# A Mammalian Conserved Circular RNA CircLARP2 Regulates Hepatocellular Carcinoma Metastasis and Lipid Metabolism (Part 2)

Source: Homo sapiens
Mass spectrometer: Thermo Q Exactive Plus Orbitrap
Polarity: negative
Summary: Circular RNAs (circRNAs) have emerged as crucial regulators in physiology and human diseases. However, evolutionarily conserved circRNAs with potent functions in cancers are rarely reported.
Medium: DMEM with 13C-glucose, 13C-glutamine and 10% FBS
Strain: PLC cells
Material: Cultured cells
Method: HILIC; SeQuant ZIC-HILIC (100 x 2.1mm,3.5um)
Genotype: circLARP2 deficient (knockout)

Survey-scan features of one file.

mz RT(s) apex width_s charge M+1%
544.822 250 1.7e5 58 - -
313.238 250 5.8e5 4 1 21
271.862 250 2.2e5 74 - -
158.978 250 2.1e5 14 - -
529.386 251 3.1e5 2 1 27
456.333 251 1.5e5 3 - -
295.228 251 7.7e5 2 1 19
118.927 252 4.8e5 6 - -
687.318 253 2.1e5 3 1 53
148.919 253 5.0e5 165 - -
243.953 253 2.0e5 90 - -
594.220 254 4.4e5 2 1 43
622.251 254 2.5e5 2 1 51
309.207 254 1.7e5 2 - -
412.298 254 1.4e5 2 - -
472.808 254 1.5e5 40 - -
470.349 255 4.5e5 2 1 26
298.239 255 1.9e5 2 - -
114.934 255 9.2e5 76 - -
184.916 255 4.3e5 136 - -
134.895 256 8.2e5 5 - -
397.894 256 1.4e5 22 - -
182.900 256 3.0e5 163 - -
345.109 256 2.2e5 2 - -
470.289 257 1.6e5 2 - -
332.844 257 1.4e5 35 - -
380.221 257 3.2e5 2 1 24
613.281 257 1.6e5 2 1 38
339.911 257 1.5e5 50 - -
118.927 258 4.4e5 3 - -
383.242 258 3.9e5 2 1 22
271.228 259 2.3e5 6 1 16
451.229 259 1.4e5 2 - -
422.816 259 1.8e5 21 - -
189.008 259 1.7e5 84 - -
470.349 260 4.9e5 2 1 30
118.927 260 4.3e5 4 - -
293.179 260 1.7e5 5 - -
370.166 261 2.1e5 2 - -
479.338 262 1.9e5 2 1 36
235.170 263 1.7e5 4 - -
327.200 264 2.3e5 2 - -
311.223 264 3.1e5 5 - -
484.364 265 5.3e5 2 1 31
271.228 265 2.5e5 2 - -
361.200 266 1.5e5 2 - -
374.894 267 1.8e5 82 - -
118.927 267 4.5e5 2 - -
363.215 267 2.3e5 4 - -
374.328 268 3.9e5 2 1 19
278.875 268 2.7e5 122 - -
482.837 268 4.4e5 106 - -
414.850 268 4.0e5 116 - -
118.927 268 3.7e5 1 - -
314.270 268 2.1e5 2 - -
221.155 268 1.9e5 2 - -
118.927 269 4.1e5 1 - -
271.228 269 2.8e5 2 - -
165.041 269 2.7e5 2 - -
293.212 270 9.0e5 2 1 17
498.263 270 2.1e5 2 1 27
234.150 270 1.7e5 2 - -
417.286 270 1.4e5 3 - -
348.858 270 1.9e5 93 - -
250.887 271 1.8e5 92 - -
274.885 271 4.0e5 114 - -
223.841 271 5.4e5 118 - -
484.364 271 5.3e5 2 1 28
118.927 271 4.3e5 2 - -
525.343 271 2.2e5 2 1 27
523.336 271 2.1e5 2 - -
512.299 271 1.6e5 2 - -
521.330 271 1.4e5 2 - -
550.825 272 2.1e5 28 - -
515.310 272 2.1e5 2 1 39
310.915 272 1.9e5 52 - -
522.333 272 1.5e5 2 - -
524.340 272 1.4e5 2 - -
520.326 272 1.3e5 2 - -
313.909 272 4.0e5 104 - -
282.883 272 2.4e5 82 - -
215.922 272 3.6e5 88 1 14
192.830 272 1.7e5 78 - -
421.260 273 2.2e5 2 - -
269.212 273 1.7e5 9 - -
295.228 273 4.6e5 3 1 17
484.832 274 1.9e5 43 - -
160.977 274 1.7e5 78 - -
262.912 274 3.9e5 124 - -
185.911 275 2.4e5 89 - -
514.893 275 1.5e5 25 - -
386.862 275 5.2e5 118 - -
148.939 275 2.6e5 133 - -
416.845 275 1.9e5 68 - -
476.835 275 1.7e5 47 - -
361.200 275 1.5e5 2 - -
612.810 275 1.4e5 4 - -
658.813 275 1.4e5 28 - -
464.878 275 8.7e5 86 - -
194.924 275 8.5e5 146 - -
